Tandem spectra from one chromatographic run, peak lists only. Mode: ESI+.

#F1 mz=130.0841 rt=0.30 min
strong (>30%): 130.083
medium (5-30%): 84.078 112.085 113.945

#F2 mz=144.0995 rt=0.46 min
strong (>30%): 144.100
medium (5-30%): 85.026 87.965 109.102 130.050

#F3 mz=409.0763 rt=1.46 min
strong (>30%): 199.036 233.028 409.082
medium (5-30%): 136.048 145.029 149.059 159.041 177.054 178.055 235.030 377.120

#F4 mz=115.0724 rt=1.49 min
strong (>30%): 97.061 115.072
medium (5-30%): 96.087

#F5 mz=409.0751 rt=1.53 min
strong (>30%): 177.052 233.026 409.078
medium (5-30%): 117.030 145.026 199.033 217.990 219.976 249.972 251.944 344.929 386.006 386.055 407.104
weak (<5%): 146.030 178.054 200.032 234.075

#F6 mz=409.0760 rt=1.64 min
strong (>30%): 177.054 199.035 233.028 409.077
medium (5-30%): 118.014 145.024 146.031 156.083 158.996 162.048 188.037 215.012 260.114 357.042 407.164
weak (<5%): 285.880 285.996 341.056

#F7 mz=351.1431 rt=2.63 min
strong (>30%): 247.129 351.142
medium (5-30%): 126.999 203.017 248.135 265.141 271.058 288.924 318.070 318.201 328.899 329.190
weak (<5%): 266.036 272.061 272.971 294.065 347.057 348.724

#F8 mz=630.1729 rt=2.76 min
strong (>30%): 303.087 476.116 630.171
medium (5-30%): 85.022 129.052 153.017 177.051 251.023 304.095 325.068 331.101 359.047 377.054 431.131 447.127 449.146 465.140 611.205

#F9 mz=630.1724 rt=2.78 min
strong (>30%): 303.085 304.089 630.170
medium (5-30%): 85.020 147.063 153.015 171.026 177.052 331.064 331.102 359.047 377.052 419.065 449.145 465.136 476.113 477.112 504.090

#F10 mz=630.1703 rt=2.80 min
strong (>30%): 153.018 301.071 303.086
medium (5-30%): 85.025 147.061 151.042 163.040 177.060 224.089 285.080 304.087 331.090 375.032 377.056 449.148 463.117 465.149 609.193

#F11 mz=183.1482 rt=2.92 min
strong (>30%): 156.136 159.968 183.146
medium (5-30%): 84.955 112.023 115.979 125.059 134.047 141.957 147.966 149.902 151.055 163.007 163.961 164.937 167.021 167.037 179.008

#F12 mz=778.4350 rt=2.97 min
strong (>30%): 778.434
weak (<5%): 195.113 237.135 244.111 306.195 309.188 334.187 335.186 351.218 357.190 480.243 492.264 662.380 690.374 733.401 750.443 761.407 762.415

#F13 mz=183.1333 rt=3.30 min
strong (>30%): 159.969 183.135
medium (5-30%): 113.961 119.003 123.105 142.974 143.972 143.995 147.060 155.971 158.967 160.968 161.045 163.001 164.940 171.971 172.994 173.957

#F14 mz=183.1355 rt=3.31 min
strong (>30%): 159.966 183.132
medium (5-30%): 75.025 115.977 141.957 142.959 142.995 144.991 148.974 160.970 167.032 176.042 176.967 177.979
weak (<5%): 90.940

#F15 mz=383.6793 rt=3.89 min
strong (>30%): 383.677
medium (5-30%): 132.041 313.128 361.168 368.674 374.673
weak (<5%): 133.073 142.929 155.068 207.057 213.037 216.036 228.070 251.086 296.137 314.015 333.253 352.149

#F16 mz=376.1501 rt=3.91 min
strong (>30%): 130.063 376.150
medium (5-30%): 131.067 158.057 158.996 177.103 182.047 209.061 210.099 227.081 232.024 240.086 259.976 269.120 284.072 294.082 339.094 360.101

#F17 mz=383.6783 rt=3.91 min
strong (>30%): 383.677
medium (5-30%): 107.049 130.063 151.082 166.990 193.064 198.070 250.066 260.129 272.127 280.065 293.138 328.139 349.227 360.019 369.677 374.672 376.147

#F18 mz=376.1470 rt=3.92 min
strong (>30%): 376.151
medium (5-30%): 130.063 156.052 178.085 194.067 196.072 206.048 217.201 236.076 253.031 267.071 285.081 295.112 301.123 327.070 331.105 342.080 362.271

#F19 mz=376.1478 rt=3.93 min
strong (>30%): 376.146
medium (5-30%): 130.060
weak (<5%): 170.059 173.020 179.030 185.013 185.045 221.921 226.076 250.079 276.104 278.086 284.085 312.119 317.973 327.140 336.136 364.146

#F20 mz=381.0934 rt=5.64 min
strong (>30%): 379.249 381.098
medium (5-30%): 215.058 269.043 333.144 351.707 366.078
weak (<5%): 84.956 151.009 189.006 229.080 297.044 297.929 299.141 315.231 328.095 359.122 377.663

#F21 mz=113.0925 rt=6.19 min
strong (>30%): 113.092
medium (5-30%): 100.513

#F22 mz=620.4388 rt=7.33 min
strong (>30%): 620.445
medium (5-30%): 93.068 121.060 133.081 150.063 177.110 209.105 265.164 276.154 277.218 278.218 288.912 381.760 392.938 412.799 491.307 505.794 603.406

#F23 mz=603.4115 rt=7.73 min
strong (>30%): 133.084 277.213 603.415
medium (5-30%): 87.034 121.062 147.077 161.101 165.089 177.108 221.140 253.144 323.246 343.197 366.846 491.272 492.314 549.553 580.197

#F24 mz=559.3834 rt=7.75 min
strong (>30%): 89.054 133.085 277.215 559.389
medium (5-30%): 120.089 121.063 165.090 209.114 212.139 233.185 234.192 304.223 321.245 363.888 412.294 441.264 447.259 534.334

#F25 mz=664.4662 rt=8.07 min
strong (>30%): 664.468
medium (5-30%): 89.057 133.083 233.195 277.218 647.441 648.442
weak (<5%): 121.062 131.067 147.079 165.090 177.110 221.149 259.208 260.211 275.236 321.243 460.910

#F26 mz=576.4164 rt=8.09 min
strong (>30%): 559.388 576.414
medium (5-30%): 89.055 233.189 277.219 447.262 560.390
weak (<5%): 90.058 121.062 133.084 147.080 165.090 177.112 209.114 221.141 234.197 278.224 321.251

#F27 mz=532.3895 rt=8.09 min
strong (>30%): 515.359 532.389
medium (5-30%): 89.057 121.063 133.085 165.094 233.190 234.199 277.219 403.226 516.362
weak (<5%): 91.057 122.063 149.092 165.068 278.224 517.364 530.180

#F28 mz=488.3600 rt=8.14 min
strong (>30%): 471.340 488.364
medium (5-30%): 89.056 120.035 121.049 133.083 165.090 177.113 209.114 221.146 233.188 271.147 275.968 277.214 359.209 381.180 472.332 481.262

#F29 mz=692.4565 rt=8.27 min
strong (>30%): 233.190 692.455
medium (5-30%): 89.058 115.051 119.083 147.074 149.110 209.113 221.140 223.147 234.188 265.166 277.211 288.932 293.146 409.306 517.854 647.449

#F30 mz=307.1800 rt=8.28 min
strong (>30%): 161.129 307.184
medium (5-30%): 116.055 131.086 147.053 162.134 209.886
weak (<5%): 115.047 278.982 301.076

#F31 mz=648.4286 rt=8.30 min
strong (>30%): 133.082 648.432
medium (5-30%): 121.064 165.091 166.087 233.190 255.159 265.167 277.218 321.250
weak (<5%): 87.040 117.066 151.075 167.109 177.111 278.896 492.295 535.315

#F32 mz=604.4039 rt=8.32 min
strong (>30%): 604.403
medium (5-30%): 89.055 133.080 165.091 221.140 277.212 309.193 491.285 492.280
weak (<5%): 119.049 176.075 177.106 209.117 233.187 265.190 321.242 447.257 491.352

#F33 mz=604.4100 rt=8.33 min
strong (>30%): 604.408
medium (5-30%): 121.060 133.085 177.113 221.136 233.191 277.219 559.393
weak (<5%): 89.054 148.083 209.125 278.222 321.241 386.229 491.280 491.310 585.403 601.354

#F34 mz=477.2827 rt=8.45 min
strong (>30%): 477.286
medium (5-30%): 411.231 467.300 475.275
weak (<5%): 221.140 263.029 411.738 412.235 431.264 442.804 449.292 453.793 454.298 461.089 465.823 468.294 473.329 474.368

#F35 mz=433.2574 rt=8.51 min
strong (>30%): 433.261
medium (5-30%): 431.248
weak (<5%): 121.063 144.924 165.089 177.121 253.153 324.959 354.940 359.156 367.709 374.981 411.861 412.243 415.229 419.226 429.007 431.752

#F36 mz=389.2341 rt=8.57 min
strong (>30%): 389.232
medium (5-30%): 387.229 387.725
weak (<5%): 133.088 166.092 177.106 211.134 233.187 249.118 294.950 301.145 328.133 330.925 332.081 340.924 372.246 376.447 387.158

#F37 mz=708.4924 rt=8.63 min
strong (>30%): 277.220 708.494
medium (5-30%): 89.055 90.059 133.083 177.111 233.195 278.218 691.464
weak (<5%): 80.943 165.091 175.092 210.121 211.139 259.204 353.237 579.340 692.456

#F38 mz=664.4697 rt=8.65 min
strong (>30%): 664.465
medium (5-30%): 89.057 133.081 165.094 177.113 221.138 233.193 277.216 647.437 648.439
weak (<5%): 121.066 131.071 149.068 161.112 209.121 243.114 278.217 592.576

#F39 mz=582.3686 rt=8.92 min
strong (>30%): 582.368
medium (5-30%): 134.087 287.149 331.173 478.138 562.388 579.415
weak (<5%): 127.032 156.073 188.055 226.893 228.134 279.170 364.937 380.966 443.037 521.188 573.692

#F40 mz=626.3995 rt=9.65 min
strong (>30%): 626.398
medium (5-30%): 171.062 623.435
weak (<5%): 114.135 127.036 133.084 139.071 157.044 171.089 188.065 199.089 226.945 227.126 375.149 375.201 563.277 622.428 624.400

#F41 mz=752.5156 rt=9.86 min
strong (>30%): 752.521
medium (5-30%): 89.056 133.084 134.086 147.080 177.112 233.188 234.195 271.775 277.215 735.485
weak (<5%): 119.081 149.100 150.073 209.117 489.860 736.454 736.503

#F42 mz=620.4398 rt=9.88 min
strong (>30%): 620.442
medium (5-30%): 89.055 121.062 133.083 149.095 165.090 177.113 233.191 277.215 603.412 604.420
weak (<5%): 119.079 150.067 209.118 234.190 253.144 259.207 278.217

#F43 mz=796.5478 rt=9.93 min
strong (>30%): 796.549
medium (5-30%): 87.041 89.056 121.059 133.082 148.093 165.089 177.126 193.121 210.121 231.175 232.098 233.191 277.216 354.296 652.803 779.502
weak (<5%): 160.123

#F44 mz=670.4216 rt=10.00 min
strong (>30%): 670.423
medium (5-30%): 391.198
weak (<5%): 120.990 121.064 147.088 235.200 243.126 331.164 363.199 391.281 419.233 435.230 553.858 598.322 649.415 650.466 656.924 667.486

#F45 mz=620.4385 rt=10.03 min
strong (>30%): 620.441
medium (5-30%): 89.057 133.084 165.089 233.190 277.215 278.218 603.414
weak (<5%): 134.095 147.077 163.110 167.112 177.113 209.116 234.193 287.153 321.246 604.414

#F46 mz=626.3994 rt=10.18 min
strong (>30%): 626.396
weak (<5%): 147.077 172.073 188.065 199.095 215.087 216.099 259.120 287.146 303.139 347.176 375.200 391.210 553.307 581.970 622.451 623.285 623.445

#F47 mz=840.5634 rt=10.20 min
strong (>30%): 133.081 840.566
medium (5-30%): 89.054 122.067 165.101 175.096 177.111 216.097 219.081 221.141 233.190 277.214 359.031 617.800 651.406 688.407 824.521 824.570

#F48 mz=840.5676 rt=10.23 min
strong (>30%): 840.572
medium (5-30%): 133.082 134.087 177.113 277.215
weak (<5%): 87.041 89.053 148.083 231.184 234.196 303.228 321.250 713.474 766.389 811.209 817.841 823.563 824.548

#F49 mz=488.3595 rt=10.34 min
strong (>30%): 133.084 233.194 471.335 488.363
medium (5-30%): 89.056 121.063 122.065 147.078 165.091 177.100 177.165 234.191 277.217 359.207 360.216 472.330
weak (<5%): 191.123 232.901

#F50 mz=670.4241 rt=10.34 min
strong (>30%): 670.426
medium (5-30%): 347.174 419.230 667.480
weak (<5%): 127.032 155.062 185.076 199.095 216.100 218.073 243.116 331.172 388.880 391.201 392.202 557.290 597.323 668.380

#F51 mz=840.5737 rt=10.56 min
strong (>30%): 840.574
medium (5-30%): 87.039 89.053 113.057 116.064 133.079 145.062 147.071 165.089 177.116 233.189 234.196 277.216 535.337 780.467 823.537 824.563
weak (<5%): 825.535

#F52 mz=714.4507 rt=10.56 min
strong (>30%): 714.450
medium (5-30%): 243.122 641.360 711.517
weak (<5%): 215.093 229.109 271.154 287.146 289.125 301.158 303.144 304.160 311.131 350.135 391.195 463.268 709.808 712.513

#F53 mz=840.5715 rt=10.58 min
strong (>30%): 840.575
medium (5-30%): 89.055 133.084 147.075 165.093 233.186 259.209 277.216 435.224 823.546
weak (<5%): 135.076 155.064 234.187 260.125 278.945 436.219 586.677 820.575

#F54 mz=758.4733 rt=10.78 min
strong (>30%): 758.477
medium (5-30%): 199.091 243.119 523.279 754.518 755.527
weak (<5%): 167.107 178.125 185.080 201.057 233.188 259.127 331.169 436.217 507.281 677.296 737.497 755.450

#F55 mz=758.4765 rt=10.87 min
strong (>30%): 758.474
medium (5-30%): 271.146 524.282 755.509
weak (<5%): 122.066 162.992 170.085 176.099 215.086 230.113 235.189 279.103 419.231 523.271 737.513 754.530 755.458 755.586

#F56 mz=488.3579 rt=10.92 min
strong (>30%): 471.332 488.362
medium (5-30%): 89.055 121.062 133.084 165.090 233.191 277.215 359.207 472.335
weak (<5%): 87.040 147.078 177.112 209.116 217.172 278.220 360.210 473.335

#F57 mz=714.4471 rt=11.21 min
strong (>30%): 714.444
medium (5-30%): 133.083 479.244 711.465
weak (<5%): 121.061 139.072 186.881 199.094 218.078 262.079 287.147 331.165 347.182 375.191 436.225 463.244 507.275 712.489

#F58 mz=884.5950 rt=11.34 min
strong (>30%): 884.595
medium (5-30%): 119.054 133.084 133.090 145.095 165.107 177.105 191.101 233.191 277.215 713.433 758.478 867.588
weak (<5%): 89.057 115.048 142.987 189.122 745.459

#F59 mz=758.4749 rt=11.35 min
strong (>30%): 758.476
weak (<5%): 219.108 234.199 243.122 252.009 260.115 271.151 303.148 391.195 435.221 551.305 579.372 685.361 700.425 708.487 742.844 754.513 755.530

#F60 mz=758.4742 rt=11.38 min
strong (>30%): 758.480
weak (<5%): 127.033 177.111 184.889 199.093 243.123 287.143 347.163 375.199 419.229 435.224 507.284 523.280 625.374 685.380 699.404 754.502 756.531

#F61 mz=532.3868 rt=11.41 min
strong (>30%): 515.358 532.388
medium (5-30%): 89.055 121.062 133.083 165.090 177.114 233.188 277.218 403.233 516.363
weak (<5%): 134.087 147.078 209.114 234.195 278.221 321.248 471.334

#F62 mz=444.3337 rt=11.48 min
strong (>30%): 133.084 315.181 427.307 444.336
medium (5-30%): 89.056 121.049 121.064 147.081 165.089 233.192 234.192 271.157 277.217 428.273 428.309 429.312
weak (<5%): 150.061 246.107

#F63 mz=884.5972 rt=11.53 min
strong (>30%): 884.594
medium (5-30%): 87.040 89.058 115.055 121.062 133.083 163.113 177.111 233.191 259.211 275.239 277.215 359.200 713.451 714.410 714.454 867.548 868.582

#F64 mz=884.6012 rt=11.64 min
strong (>30%): 277.215 884.602
medium (5-30%): 87.042 89.055 119.074 133.081 147.077 159.116 177.111 209.109 232.092 233.187 376.201 378.071 424.799 463.263 713.447 714.443

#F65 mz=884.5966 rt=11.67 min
strong (>30%): 884.596
medium (5-30%): 89.057 133.086 147.074 177.128 221.132 233.189 234.192 259.205 275.195 277.211 278.219 280.148 331.163 516.291 713.443 714.454 718.422

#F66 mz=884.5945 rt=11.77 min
strong (>30%): 884.597
medium (5-30%): 87.041 89.057 121.061 158.084 175.100 183.102 277.214 278.215 287.151 375.026 414.764 522.338 600.737 713.444 714.442 715.453 868.563

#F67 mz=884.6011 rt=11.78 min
strong (>30%): 884.602
medium (5-30%): 89.055 133.086 147.078 177.122 219.121 275.263 277.214 415.938 456.841 463.244 574.721 713.347 713.447 714.466 757.448 792.722 867.573

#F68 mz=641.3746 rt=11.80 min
strong (>30%): 639.376
medium (5-30%): 162.998 180.070 184.880 185.889 203.050 213.115 246.925 283.280 284.811 319.145 365.901 377.181 543.745 581.350 592.768 638.440 638.908

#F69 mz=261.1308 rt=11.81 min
strong (>30%): 261.132
medium (5-30%): 81.067 233.156

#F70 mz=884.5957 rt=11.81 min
strong (>30%): 884.594
medium (5-30%): 119.045 121.059 133.084 167.103 177.127 203.049 221.140 221.981 233.191 277.217 278.218 331.181 426.175 625.394 713.452 818.496 867.574

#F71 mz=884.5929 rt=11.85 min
strong (>30%): 233.189 884.588
medium (5-30%): 89.056 133.084 135.078 277.211 278.215 350.192 597.341 713.441 714.443 868.573
weak (<5%): 133.062 155.066 175.094 177.111 494.222 537.350

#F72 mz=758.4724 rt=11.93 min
strong (>30%): 758.474
weak (<5%): 127.041 199.095 232.091 271.155 315.181 375.203 391.196 419.230 420.241 507.277 520.861 551.301 685.380 730.490 754.525 755.438 755.526

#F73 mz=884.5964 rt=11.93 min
strong (>30%): 89.055 233.192 277.216 713.455 884.598
medium (5-30%): 87.041 133.085 148.089 177.110 199.105 347.184 435.232 625.402 714.480 842.505 867.591 882.631 883.093

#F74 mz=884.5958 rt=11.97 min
strong (>30%): 884.600
medium (5-30%): 89.057 120.041 133.083 161.115 233.186 269.971 273.135 277.213 279.156 551.349 625.398 691.798 697.347 713.441 714.428 832.598 882.572

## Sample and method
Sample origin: Citrus sinensis
Acquired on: maXis 4G
Extract: ethanol (100%)
Material: leaf
Data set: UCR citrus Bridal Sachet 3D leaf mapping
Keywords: citrus, orange, HLB, greening, leaf
